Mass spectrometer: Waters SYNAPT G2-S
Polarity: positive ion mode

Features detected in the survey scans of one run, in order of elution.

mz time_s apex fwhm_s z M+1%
275.893 23 1.9e2 16 - -
156.891 31 6.4e2 23 - -
291.859 31 5.7e2 23 - -
182.059 34 6.1e2 25 - -
171.149 38 2.3e3 33 - -
212.102 42 7.0e2 28 - -
116.071 46 8.3e2 25 - -
130.050 51 1.3e3 24 - -
153.066 54 4.3e3 15 - -
176.065 54 3.6e3 20 - -
135.003 54 2.1e3 15 - -
136.039 54 1.7e3 15 - -
351.895 54 6.5e2 20 - -
174.013 54 4.4e2 20 - -
128.071 54 3.3e2 28 - -
210.050 59 3.1e3 28 - -
233.982 59 2.6e3 20 - -
157.965 59 1.3e3 20 - -
130.966 59 1.3e3 12 - -
190.933 59 1.3e3 12 - -
154.050 59 1.2e3 20 - -
110.976 59 9.8e2 25 - -
205.987 59 9.4e2 25 - -
133.927 59 9.2e2 28 - -
161.960 59 7.3e2 20 - -
148.933 59 6.3e2 15 - -
208.943 59 6.0e2 25 - -
115.957 59 4.8e2 17 - -
184.059 59 4.1e2 25 - -
118.065 62 4.4e3 17 - -
173.079 62 3.6e3 15 - -
144.081 62 3.3e3 12 - -
321.128 62 2.4e3 17 - -
456.746 62 2.3e3 24 - -
215.970 62 2.1e3 20 - -
113.940 62 1.7e3 20 - -
231.082 62 1.6e3 12 - -
154.966 62 1.4e3 24 - -
279.093 62 1.3e3 28 - -
158.996 62 1.2e3 17 - -
173.961 62 8.8e2 20 - -
143.951 62 7.2e2 17 - -
167.973 62 7.1e2 17 - -
182.080 62 6.3e2 17 - -
126.948 62 6.1e2 20 - -
162.058 62 5.5e2 17 - -
139.955 62 5.4e2 25 - -
205.002 62 5.3e2 36 - -
142.086 62 5.2e2 15 - -
117.057 62 4.9e2 28 - -
114.948 62 4.5e2 20 - -
203.972 62 3.9e2 20 - -
169.966 62 3.9e2 28 - -
143.038 66 2.4e3 20 - -
239.088 66 2.0e3 17 - -
157.083 66 1.9e3 20 - -
245.098 66 1.7e3 17 - -
131.930 66 1.7e3 28 - -
231.120 66 1.4e3 20 - -
197.961 66 8.2e2 15 - -
265.022 66 6.4e2 28 - -
100.991 66 4.3e2 28 - -
176.969 66 3.3e2 20 - -
144.981 66 3.3e2 45 - -
142.978 66 3.3e2 28 - -
282.219 66 3.2e2 53 - -
213.977 66 2.7e2 25 - -
128.985 71 1.5e3 28 - -
205.015 71 1.2e3 25 - -
118.943 71 6.2e2 36 - -
193.931 71 5.9e2 48 - -
161.010 71 5.1e2 28 - -
135.926 71 3.1e2 20 - -
105.962 71 1.7e2 49 - -
209.963 74 3.3e3 53 - -
174.034 74 2.2e3 36 - -
111.985 74 2.0e3 28 - -
113.976 74 1.8e3 56 - -
130.979 74 1.2e3 28 - -
195.063 74 1.0e3 25 - -
223.980 74 7.7e2 60 - -
112.969 74 7.6e2 28 - -
156.023 74 7.3e2 33 - -
173.066 74 5.3e2 32 - -
174.991 74 5.2e2 16 - -
189.946 74 4.7e2 36 - -
160.964 74 4.7e2 56 - -
112.989 74 4.3e2 36 - -
160.990 74 3.2e2 41 - -
153.007 74 3.2e2 49 - -
158.972 74 3.0e2 33 - -
141.022 74 2.9e2 25 - -
172.038 74 2.9e2 48 - -
253.989 79 1.4e3 32 - -
150.914 79 1.3e3 53 - -
114.966 79 9.8e2 80 - -
100.932 79 9.1e2 53 - -
173.930 79 8.0e2 56 - -
270.021 79 7.9e2 28 - -
156.974 79 7.8e2 33 - -
155.987 79 7.6e2 60 - -
205.969 79 6.9e2 56 - -
414.268 79 6.1e2 61 - -
208.956 79 5.9e2 36 - -
168.925 79 5.5e2 36 - -
111.997 79 4.3e2 25 - -
252.011 79 4.3e2 20 - -
207.968 79 3.6e2 44 - -
184.888 79 3.5e2 28 - -
347.997 79 3.3e2 20 - -
199.020 79 3.0e2 44 - -
313.883 79 2.8e2 25 - -
246.861 79 2.5e2 44 - -
154.015 79 1.9e2 25 - -
184.969 79 1.8e2 41 - -
278.832 79 1.7e2 33 - -
116.975 82 9.8e2 44 - -
305.951 82 6.3e2 40 - -
114.960 82 5.0e2 44 - -
101.964 82 4.2e2 40 - -
229.140 82 3.1e2 35 - -
175.048 82 2.3e2 28 - -
331.964 82 2.2e2 20 - -
221.162 82 1.9e2 44 - -
287.940 87 3.0e3 40 - -
229.899 87 1.4e3 44 - -
192.940 87 6.0e2 44 - -
218.867 87 6.0e2 53 - -
182.057 87 5.9e2 68 - -
139.963 87 5.4e2 56 - -
174.008 87 4.9e2 36 - -
288.940 87 4.6e2 28 - -
357.840 87 4.0e2 48 - -
210.971 87 2.8e2 31 - -
185.891 87 2.2e2 40 - -
110.008 87 1.6e2 23 - -
219.936 91 8.4e2 41 - -
111.969 91 8.0e2 121 - -
209.938 91 6.3e2 41 - -
279.863 91 6.3e2 36 - -
178.909 91 5.6e2 40 - -
210.965 91 5.0e2 36 - -
214.916 91 4.7e2 48 - -
230.890 91 4.4e2 48 - -
156.962 91 3.7e2 36 - -
285.945 91 2.7e2 25 - -
289.939 94 6.9e2 28 - -
138.964 94 5.0e2 28 - -
136.931 94 3.7e2 48 - -
209.925 94 3.7e2 48 - -
287.920 94 3.5e2 20 - -
243.884 94 2.8e2 31 - -
278.983 94 2.4e2 44 - -
295.870 94 2.0e2 36 - -
339.833 94 1.8e2 28 - -
115.982 94 1.2e2 28 - -
130.980 99 8.1e2 16 - -
251.906 99 6.3e2 49 - -
328.970 99 5.2e2 25 - -
134.942 99 4.6e2 16 - -
127.980 99 3.5e2 93 - -
285.881 99 2.7e2 36 - -
211.963 99 2.2e2 36 - -
228.891 99 1.8e2 41 - -
130.008 99 1.7e2 20 - -
155.003 102 3.8e3 60 - -
237.959 102 5.6e2 48 - -
246.894 102 4.0e2 40 - -
247.892 102 3.9e2 48 - -
193.938 102 3.9e2 31 - -
411.752 102 3.1e2 31 - -
193.131 102 3.0e2 44 - -
140.993 102 2.3e2 31 - -
156.002 102 2.1e2 23 - -
204.007 102 2.1e2 31 - -
288.864 102 1.5e2 25 - -
227.883 107 5.0e2 44 - -
288.921 107 3.1e2 31 - -
291.865 107 2.2e2 40 - -
280.096 107 1.3e2 28 - -
194.117 110 1.5e3 32 - -
213.888 110 3.4e2 40 - -
173.078 115 3.5e3 15 - -
103.054 115 2.0e3 12 - -
166.086 115 1.5e3 15 - -
270.911 115 4.6e2 23 - -
149.061 115 3.7e2 49 - -
140.962 115 2.5e2 44 - -
143.038 119 2.3e3 12 - -
169.018 119 2.1e3 16 - -
288.968 119 6.4e2 12 - -
232.075 119 5.4e2 12 - -
156.042 119 5.4e2 101 - -
177.091 119 5.2e2 35 - -
220.114 119 4.3e2 28 - -
245.135 122 3.6e3 15 - -
239.088 122 3.5e3 24 - -
144.081 122 1.7e3 15 - -
225.073 122 1.2e3 20 - -
407.186 127 2.4e3 25 - -
213.109 127 2.2e3 24 - -
190.049 127 1.9e3 20 - -
157.083 127 1.9e3 13 - -
231.120 127 1.4e3 35 - -
259.114 127 1.1e3 37 - -
239.146 127 6.2e2 33 - -
416.286 127 6.0e2 25 - -
107.049 127 4.5e2 20 - -
233.069 127 3.4e2 28 - -
109.969 127 2.2e2 92 - -
152.920 127 1.8e2 37 - -
177.112 130 4.8e3 21 - -
289.161 130 4.3e3 28 - -
454.209 130 4.0e3 20 - -
433.281 130 4.0e3 12 - -
363.197 130 2.9e3 12 - -
235.093 130 2.8e3 20 - -
197.128 130 2.3e3 17 - -
459.214 130 2.3e3 12 - -
221.138 130 1.5e3 21 - -
303.140 130 1.2e3 44 - -
265.163 130 9.4e2 17 - -
201.109 130 8.8e2 21 - -
195.099 130 8.0e2 57 - -
193.083 130 5.4e2 57 - -
191.986 130 5.2e2 24 - -
178.121 130 5.1e2 68 - -
311.145 130 4.1e2 28 - -
103.956 130 3.9e2 109 - -
125.973 130 3.1e2 70 - -
249.116 135 4.7e3 17 - -
215.125 135 4.1e3 28 - -
225.109 135 3.9e3 28 - -
162.055 135 3.3e3 24 - -
275.145 135 3.2e3 25 - -
207.063 135 2.0e3 20 - -
171.099 135 1.1e3 17 - -
309.190 135 8.0e2 20 - -
363.162 135 7.1e2 28 - -
353.214 135 4.6e2 40 - -
257.061 135 3.7e2 37 - -
174.127 135 2.7e2 72 - -
195.063 139 2.9e3 20 - -
347.166 139 1.3e3 28 - -
387.124 139 1.1e3 17 - -
114.091 139 1.0e3 35 - -
435.219 139 9.3e2 20 - -
170.995 139 5.4e2 60 - -
229.103 139 4.4e2 25 - -
270.913 139 3.9e2 40 - -
245.010 139 3.8e2 28 - -
336.996 139 3.7e2 33 - -
257.098 143 4.5e3 24 - -
253.104 143 3.0e3 20 - -
223.094 143 1.9e3 24 - -
391.192 143 9.2e2 57 - -
211.093 143 7.1e2 33 - -
192.930 143 4.2e2 65 - -
241.882 143 3.6e2 68 - -
291.856 143 3.6e2 37 - -
177.127 143 2.2e2 65 - -
421.238 147 3.1e3 12 - -
240.089 147 4.5e2 28 - -
199.095 147 3.2e2 40 - -
187.096 150 3.3e3 15 1 10
118.065 150 2.9e3 15 - -
428.186 150 2.7e3 20 - -
258.018 150 2.3e3 33 - -
309.166 150 1.5e3 15 - -
283.113 150 1.3e3 28 - -
251.125 150 1.3e3 45 - -
243.053 150 8.6e2 24 - -
193.130 150 3.8e2 212 - -
316.060 150 3.6e2 37 - -
220.932 150 2.0e2 40 - -
221.078 155 4.4e3 17 - -
123.080 155 3.9e3 37 1 15
340.679 155 2.4e3 13 - -
169.086 155 1.9e3 25 - -
268.003 155 1.9e3 17 - -
243.016 155 1.4e3 20 - -
227.127 155 1.3e3 28 - -
151.075 155 8.9e2 37 - -
479.242 155 5.8e2 41 - -
187.127 155 4.9e2 40 - -
197.909 155 4.7e2 41 - -
251.903 155 3.5e2 32 - -
141.071 155 2.9e2 28 - -
267.119 159 1.4e3 37 - -
650.650 159 3.7e2 44 - -
242.889 159 3.6e2 60 - -
110.961 159 2.5e2 101 - -
273.130 164 7.2e2 32 - -
210.111 164 5.5e2 45 - -
357.838 164 3.2e2 45 - -
231.060 167 4.4e3 52 - -
272.033 167 2.7e3 16 - -
653.829 167 2.2e3 16 - -
391.228 167 1.9e3 20 1 21
653.660 167 1.7e3 28 3 92
146.060 167 1.4e3 28 - -
653.492 167 8.1e2 40 - -
265.104 167 7.8e2 36 - -
499.192 167 6.1e2 17 - -
249.109 167 5.9e2 101 - -
237.936 167 5.6e2 101 - -
784.787 167 4.8e2 28 - -
650.665 167 4.4e2 28 - -
441.168 167 3.8e2 56 - -
393.211 167 2.9e2 36 - -
407.223 172 1.4e3 23 - -
174.055 172 8.9e2 16 - -
213.922 172 6.8e2 104 - -
209.944 172 4.6e2 23 - -
271.150 172 4.2e2 23 - -
108.961 172 2.9e2 81 - -
196.094 175 3.0e3 12 - -
235.094 175 1.7e3 20 - -
435.255 175 1.6e3 20 - -
175.073 175 9.6e2 12 - -
161.096 175 6.4e2 16 - -
212.057 175 5.7e2 25 - -
102.955 175 4.0e2 228 - -
141.972 175 3.9e2 32 - -
166.959 175 3.8e2 85 - -
250.954 175 3.6e2 72 - -
119.088 175 3.0e2 133 - -
229.144 175 2.1e2 32 - -
137.097 175 1.9e2 33 - -
239.088 179 3.5e3 20 - -
303.176 179 2.8e3 20 - -
184.019 179 8.5e2 20 - -
197.077 179 7.9e2 25 - -
102.013 179 6.4e2 85 - -
124.991 179 4.4e2 20 - -
262.858 179 4.2e2 33 - -
157.084 179 4.2e2 56 - -
209.116 179 3.4e2 53 - -
181.017 179 2.9e2 28 - -
116.971 179 2.7e2 15 - -
594.652 183 2.4e3 32 3 97
125.060 183 1.6e3 20 - -
317.156 183 6.7e2 45 - -
143.071 183 5.3e2 28 - -
192.928 183 4.9e2 52 - -
308.867 183 4.2e2 56 - -
265.141 183 3.0e2 25 - -
479.281 187 1.1e3 28 - -
179.917 187 8.8e2 84 - -
175.992 187 7.6e2 16 - -
217.017 187 4.2e2 21 - -
143.959 187 3.6e2 97 - -
144.991 187 3.4e2 84 - -
393.205 187 2.9e2 23 - -
169.932 187 2.7e2 36 - -
248.902 187 2.1e2 35 - -
149.927 187 2.0e2 93 - -
135.081 187 1.7e2 32 - -
156.964 187 1.7e2 56 - -
127.974 187 1.7e2 33 - -
201.112 192 3.9e3 28 1 18
273.166 192 2.1e3 25 - -
755.115 192 8.9e2 28 2 147
205.083 192 5.4e2 40 - -
213.888 192 4.8e2 40 - -
220.112 192 4.8e2 116 - -
219.930 192 3.1e2 112 - -
113.940 192 3.0e2 63 - -
207.983 192 2.2e2 64 - -
139.964 192 1.5e2 36 - -
347.202 195 3.1e3 20 - -
120.081 195 2.0e3 20 - -
755.369 195 1.2e3 25 2 62
435.216 195 8.8e2 13 - -
199.028 195 8.5e2 32 - -
266.914 195 4.6e2 193 - -
226.156 195 3.3e2 41 - -
156.890 200 8.6e2 146 - -
247.891 200 4.0e2 60 - -
189.089 200 4.0e2 32 - -
196.886 200 3.4e2 52 - -
201.074 200 3.1e2 36 - -
193.947 200 3.0e2 43 - -
210.928 200 2.7e2 41 - -
193.930 200 2.3e2 64 - -
115.940 200 1.8e2 32 - -
126.960 200 1.7e2 28 - -
250.899 203 2.0e3 137 - -
245.138 203 1.1e3 16 - -
499.188 203 1.1e3 20 - -
227.125 203 1.0e3 28 - -
361.181 203 1.0e3 20 - -
523.306 203 6.7e2 33 - -
185.928 203 4.1e2 60 - -
233.113 203 3.5e2 23 - -
275.889 203 3.2e2 97 - -
331.886 203 2.5e2 25 - -
550.191 203 2.2e2 25 - -
152.985 207 2.4e3 20 - -
229.140 207 2.1e3 40 1 13
